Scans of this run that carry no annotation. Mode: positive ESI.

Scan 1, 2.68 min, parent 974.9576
581.2398:14 637.3013:100 638.3051:15 639.3080:11 640.3148:5 654.3293:16 655.3310:3 656.3328:3 659.2839:68 966.4413:4 974.9572:82

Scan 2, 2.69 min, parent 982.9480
452.3939:5 581.2411:5 637.3030:100 654.2844:3 654.3221:25 659.2773:10 660.2856:4 675.2539:97 952.0114:4 982.9459:64

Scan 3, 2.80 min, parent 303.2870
89.0633:33 98.9798:35 107.0663:39 107.0765:46 117.0717:27 133.1033:55 138.9680:100 145.1039:36 159.1151:35 164.0774:26 173.1307:56 180.9764:47 189.1575:27 199.0201:35 203.1413:96 215.1811:81 242.9821:86 243.0302:31 285.2207:51 286.2213:84 286.2965:25 303.2908:65

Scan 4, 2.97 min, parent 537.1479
119.0851:8 135.0635:20 197.1182:8 211.0233:6 223.0633:15 269.1324:69 274.9826:9 281.0511:14 282.0547:16 299.0627:5 330.9319:8 341.0083:5 355.0642:29 371.0963:6 371.1105:12 372.9422:49 372.9558:16 403.2063:100 477.2914:3 481.1512:36 537.1452:16

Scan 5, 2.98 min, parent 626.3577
88.1124:24 112.1147:1 165.0916:4 166.0942:3 167.0634:1 268.3018:3 279.2280:1 431.3809:3 432.3748:3 432.3902:7 433.3890:23 516.2724:2 591.4594:3 591.5057:2 609.3806:4 609.4110:8 609.4376:2 609.4760:1 609.5161:1 624.3760:2 626.3601:100

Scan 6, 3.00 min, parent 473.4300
59.0609:7 88.0765:11 88.1117:100 473.4303:77

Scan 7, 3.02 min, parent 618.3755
88.1128:64 119.0854:2 337.2292:3 531.2756:5 618.3759:100

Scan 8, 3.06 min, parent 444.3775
59.0623:82 59.0868:3 310.2097:5 315.1759:9 323.2294:3 324.2250:11 345.3550:3 381.3715:5 427.3035:8 444.3768:100

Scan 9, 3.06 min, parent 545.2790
165.0307:6 183.0401:22 229.0014:45 247.1669:4 295.2274:5 321.2367:5 323.2261:4 379.1068:12 435.1670:100 485.1823:4 485.2072:7 485.2990:7 545.2768:39

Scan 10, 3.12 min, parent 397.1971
69.0338:3 91.0620:3 119.0862:50 133.0624:8 135.0779:3 147.1147:3 155.0289:3 160.9932:4 173.0478:5 207.0979:2 216.9545:2 256.9653:21 263.1248:5 263.1404:3 276.9342:3 276.9648:3 285.1683:8 337.2062:7 337.2269:3 338.2026:11 379.3469:15 397.2018:100

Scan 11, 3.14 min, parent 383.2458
323.2252:100 341.2360:22 383.2504:23

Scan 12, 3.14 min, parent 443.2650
309.2101:18 323.2248:100 324.2284:4 327.2208:4 341.2352:24 383.2469:23 401.2514:4 443.2645:24

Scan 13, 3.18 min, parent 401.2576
323.2236:100 341.2272:5 383.3301:19 401.2614:8

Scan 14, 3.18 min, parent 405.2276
145.1009:3 323.2127:9 323.2269:19 341.2176:8 345.1981:10 405.2250:100

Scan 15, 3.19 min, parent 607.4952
323.2245:100 341.2332:29 359.2519:4 547.2435:6 607.4944:66

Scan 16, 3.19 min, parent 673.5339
329.2407:100 367.2813:15 389.2609:8 548.0176:5 560.0604:4 578.0524:4 613.5022:14 631.5162:8 673.5299:72

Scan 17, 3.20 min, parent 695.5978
350.3029:3 351.3061:100 635.4351:4 635.4602:3 695.5949:29

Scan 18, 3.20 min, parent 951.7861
323.2241:8 607.4884:22 667.5123:100 685.5287:3 891.7565:17 951.7811:27

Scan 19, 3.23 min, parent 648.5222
323.2262:89 341.2330:26 359.2504:3 607.4943:100 625.5098:4

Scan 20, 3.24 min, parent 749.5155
391.2086:4 405.2287:22 405.3976:5 465.2480:27 615.4634:16 629.4738:100 630.4901:4 647.4798:10 689.4291:5 689.4930:96 707.5027:4 749.5119:59

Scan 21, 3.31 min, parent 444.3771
59.0627:74 310.2154:6 323.2247:11 324.2298:30 341.2324:2 342.2392:9 384.2554:11 427.3055:3 444.3786:100

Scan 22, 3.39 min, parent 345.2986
57.0732:3 81.0721:10 85.1114:4 95.0882:7 97.1032:6 153.0696:5 165.0077:14 181.0112:10 201.1075:4 225.0053:4 253.2535:40 262.9812:9 285.0534:7 285.3007:19 327.2144:10 327.2752:13 327.2897:100 328.0764:77 345.3030:55

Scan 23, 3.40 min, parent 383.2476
322.1967:4 323.2237:100 324.2286:5 341.2350:24 383.2485:24

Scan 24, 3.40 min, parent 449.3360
59.0624:100 367.2762:3 389.2533:10 449.3356:82

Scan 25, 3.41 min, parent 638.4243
59.0624:34 294.1971:2 297.1274:3 337.0279:6 353.1888:10 354.1903:5 393.0767:2 394.0735:2 578.1924:3 580.3759:2 582.2516:5 582.2777:19 621.2947:7 621.3125:4 638.4229:100

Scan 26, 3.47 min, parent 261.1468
98.9763:100 99.9788:27 116.9866:6 131.0814:4 140.0019:22 141.0058:26 158.9966:48 159.0357:11 160.0000:25 160.0341:17 178.0049:5 201.0266:15 201.0551:7 201.0818:6 220.0617:7

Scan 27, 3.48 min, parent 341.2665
57.0739:8 59.0622:6 71.0883:9 99.0077:83 117.0185:100 152.0660:5 158.9980:5 165.0715:4 167.0816:3 214.9575:5 228.0889:5 229.0385:5 229.1422:27 256.9593:5 265.0647:5 267.2673:9 280.9405:3 296.2916:4 304.9005:6 323.2250:38 324.2972:4 341.2641:40

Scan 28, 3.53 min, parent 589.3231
59.0623:16 199.1400:1 413.2694:1 423.2185:1 529.3059:1 529.3416:1 572.4233:1 587.4508:2 589.3209:100

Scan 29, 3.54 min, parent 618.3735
88.1124:28 281.2358:1 413.2694:1 601.3987:1 616.4867:1 618.3752:100

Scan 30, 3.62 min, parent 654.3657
525.1754:4 581.2422:12 637.3041:100

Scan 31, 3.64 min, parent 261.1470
98.9741:100 99.9785:37 140.0030:16 141.0054:63 141.0413:16 158.9982:43 159.0332:29 159.9998:28 160.0269:13 160.0392:17 201.0268:5 220.0937:10 226.1939:5

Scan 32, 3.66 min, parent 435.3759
211.0706:3 212.0806:3 361.1788:3 417.3806:3 418.1551:1 435.3780:100

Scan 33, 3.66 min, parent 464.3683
74.0967:20 165.0890:17 181.0242:8 256.0112:4 267.2722:4 341.0097:7 341.0271:4 423.3134:13 429.0823:26 429.3730:10 447.1078:4 447.2845:100 447.3908:16 464.3742:34

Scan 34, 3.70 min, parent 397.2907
59.0632:1 88.1140:5 119.0864:1 137.1472:1 154.0319:1 155.0320:14 173.0424:21 216.9462:1 256.9655:6 274.9827:2 285.1671:25 323.2233:15 337.2076:1 337.2425:16 338.9592:2 355.2422:3 379.3301:1 379.3557:1 380.3269:1 397.2879:100

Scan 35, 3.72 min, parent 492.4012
102.1282:100 251.0458:4 307.1068:6 363.1709:15 419.2312:10 433.2694:6 475.2923:20 492.4044:33

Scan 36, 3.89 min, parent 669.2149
59.0627:25 165.0294:1 238.1640:1 279.0877:2 279.1000:3 526.7939:1 591.3535:1 596.2888:6 607.4425:3 650.5588:1 651.3573:4 652.3141:2 652.3606:29 669.2203:100

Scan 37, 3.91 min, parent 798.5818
149.0231:24 167.0332:8 261.1489:4 279.1592:8 391.2821:100 408.3108:4 798.5768:12

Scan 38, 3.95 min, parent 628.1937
207.0312:6 223.0636:22 241.0732:3 266.9989:15 281.0497:19 297.0807:8 341.0167:18 355.0698:88 371.1002:100 429.0862:17 445.1194:27 593.1564:8 611.1641:4 628.1940:66

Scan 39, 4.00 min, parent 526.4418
88.1125:70 133.0853:4 177.1118:2 184.0674:2 327.1985:7 413.2668:11 473.4352:5 491.4381:9 509.3976:4 509.4124:4 526.4405:100

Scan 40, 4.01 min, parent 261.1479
71.9523:9 98.9760:100 99.9787:22 140.0001:41 141.0019:19 158.0140:11 158.9992:22 159.0294:22 159.9992:42 160.0370:33 177.0080:4 178.0121:4 178.0381:6 201.0265:11 201.0595:11 201.1055:4 220.0596:29 220.0902:7

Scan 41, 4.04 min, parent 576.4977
137.1323:4 209.1520:3 261.2167:3 279.2316:52 447.2590:4 447.3423:4 523.4402:4 541.4582:11 559.4664:100 576.4913:65

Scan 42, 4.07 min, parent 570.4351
133.0644:7 177.0902:67 255.2321:3 263.2386:3 273.2385:2 281.2487:2 371.2076:12 459.0227:2 489.4617:22 517.4579:15 535.4674:14 553.4785:20 570.4329:100

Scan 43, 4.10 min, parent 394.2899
57.0715:8 59.0620:46 72.0885:3 89.0693:7 113.1366:9 133.0890:8 149.0240:72 150.0266:81 151.0279:100 152.0308:26 167.0303:3 168.0365:14 169.0362:18 170.0359:13 195.1218:47 281.1574:9 281.1678:7 282.1627:10 377.3264:29

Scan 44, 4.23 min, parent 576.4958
137.1308:4 243.2100:4 279.2311:59 435.3428:3 523.4530:7 541.4611:9 559.4689:100 576.4924:61

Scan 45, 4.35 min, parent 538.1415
207.0314:35 209.0122:3 223.0628:100 225.0425:12 281.0503:75 297.0809:10 299.0618:26 415.0334:5 503.1044:9 521.1166:37 538.1417:27

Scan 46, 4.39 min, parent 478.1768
73.0482:5 88.1131:91 207.0324:17 221.0839:19 223.0635:25 225.0428:5 239.0944:3 265.0205:5 266.9991:25 281.0511:66 285.0086:4 297.0818:34 299.0617:8 355.0686:79 371.1006:100 461.1512:4 478.1763:28

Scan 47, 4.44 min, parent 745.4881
149.0229:25 167.0338:9 219.1731:52 261.1462:4 279.1569:10 338.3411:4 391.2828:100 728.4523:9 728.6087:5 745.4845:56

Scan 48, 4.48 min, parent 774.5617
100.1137:5 184.0724:30 360.3154:5 360.3301:3 367.3445:3 376.2890:9 377.2891:5 436.3060:63 437.1846:4 437.3119:76 437.3551:2 437.4432:20 454.3155:3 455.3300:2 756.5493:49 774.5590:100

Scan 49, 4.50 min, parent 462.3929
151.0743:3 164.9854:6 165.0920:4 166.0862:6 177.0887:6 178.9997:8 180.9790:4 189.0915:4 194.9958:8 203.1082:10 217.1289:4 247.0613:6 341.0125:5 427.2504:100 427.3633:4 444.3803:46 445.2594:4 445.3716:4 462.3949:23

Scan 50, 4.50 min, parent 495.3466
59.0650:4 376.2860:34 394.3029:10 413.2649:11 436.3091:100

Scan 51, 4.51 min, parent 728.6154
149.0233:42 167.0332:13 261.1491:4 279.1591:12 391.2833:100

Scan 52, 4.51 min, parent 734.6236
59.0623:3 173.0420:4 285.1664:10 396.3955:9 397.2904:100 397.3958:13 415.3013:19 734.6208:58

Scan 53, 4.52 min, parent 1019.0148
343.3475:4 344.3487:100 681.6793:83 1019.0036:20

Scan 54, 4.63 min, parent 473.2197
147.0202:13 147.1165:4 165.0301:5 210.9921:3 229.0020:4 305.0333:5 361.0959:11 417.1581:100 473.2201:43

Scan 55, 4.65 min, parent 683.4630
59.0623:7 280.1159:4 336.1815:4 344.3497:52 345.3526:85 346.3063:3 346.3569:40 454.1193:6 455.1329:5 510.1803:11 511.1877:17 566.2482:5 567.2538:17 621.2866:4 622.3063:24 623.3149:100 624.3184:3 643.2914:7 653.3881:4 683.4623:86

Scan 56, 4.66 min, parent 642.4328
119.0851:4 455.1219:3 505.3563:3 512.1931:10 513.1965:11 568.2552:7 569.2553:12 624.3226:5 625.3196:100 625.4078:18 642.4287:7

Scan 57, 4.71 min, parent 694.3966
74.0978:12 407.2534:1 509.1732:1 565.2505:1 579.5331:16 621.2800:2 621.3035:6 692.1791:1 692.5179:1 694.3956:100

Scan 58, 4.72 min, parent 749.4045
87.0558:22 129.0517:4 129.1019:100 643.2875:82 719.2703:10 749.4030:71

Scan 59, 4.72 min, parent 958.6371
509.1848:9 565.2474:11 621.3071:100 958.6404:32

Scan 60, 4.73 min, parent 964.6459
344.3504:3 621.3080:3 627.3162:46 645.3248:24 964.6517:100

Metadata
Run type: pooled QC
Method: positive mode
Study: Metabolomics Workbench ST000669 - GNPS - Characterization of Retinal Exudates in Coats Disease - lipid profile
